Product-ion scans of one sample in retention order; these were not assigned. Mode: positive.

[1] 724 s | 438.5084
435.3059  40; 436.4916  68; 438.5066  999

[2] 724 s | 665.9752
265.2591  110; 309.2804  999; 310.2883  214; 662.5451  98

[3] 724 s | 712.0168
95.0862  54; 109.0984  50; 283.2631  136; 309.2821  999; 310.2840  225; 311.2957  88; 552.3347  49; 573.4922  140; 608.4089  56; 641.5108  215; 642.5223  126

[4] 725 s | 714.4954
265.2514  31; 309.2830  324; 310.2856  80; 393.2195  38; 573.4929  93; 574.4922  51; 589.4945  37; 649.5043  56; 710.7952  36; 711.1367  63; 711.4663  87; 711.8168  72; 712.4797  295; 712.9809  262; 714.4939  999

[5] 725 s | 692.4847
149.1331  23; 265.2543  26; 283.2658  25; 309.2823  332; 310.2849  101; 311.2959  74; 690.4680  385; 690.9693  277; 692.4826  999

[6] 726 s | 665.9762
283.2647  297; 309.2833  999; 310.2792  340; 311.3008  264; 663.9498  239

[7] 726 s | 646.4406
309.2838  102; 577.4938  55; 643.5137  42; 646.4402  999

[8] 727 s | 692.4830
283.2621  34; 309.2831  403; 310.2861  88; 311.3016  32; 690.4692  205; 690.9694  186; 692.4812  999

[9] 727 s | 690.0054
133.0873  61; 283.2620  52; 309.2809  999; 310.2879  183; 437.2355  56; 686.4601  56; 687.4838  66

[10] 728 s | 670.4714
309.2823  264; 310.2813  56; 667.1181  53; 667.4512  71; 667.7817  52; 668.4539  168; 668.9495  114; 670.4682  999

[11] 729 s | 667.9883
265.2569  144; 283.2640  79; 309.2823  999; 310.2851  233

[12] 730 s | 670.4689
309.2817  230; 310.2841  45; 311.2964  23; 667.1116  33; 667.4422  57; 667.5484  22; 668.4457  127; 668.9545  114; 670.4680  999

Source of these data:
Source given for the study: food metagenome
Acquired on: maXis
Preparation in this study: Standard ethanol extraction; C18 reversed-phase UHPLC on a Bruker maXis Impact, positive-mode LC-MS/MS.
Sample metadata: extract: ethanol; method: C18 RP-UHPLC, positive mode, maXis Impact; material: foal milk replacer
Project: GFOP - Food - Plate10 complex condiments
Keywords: Global FoodOmics, GFOP, food, complex, condiment, metabolome
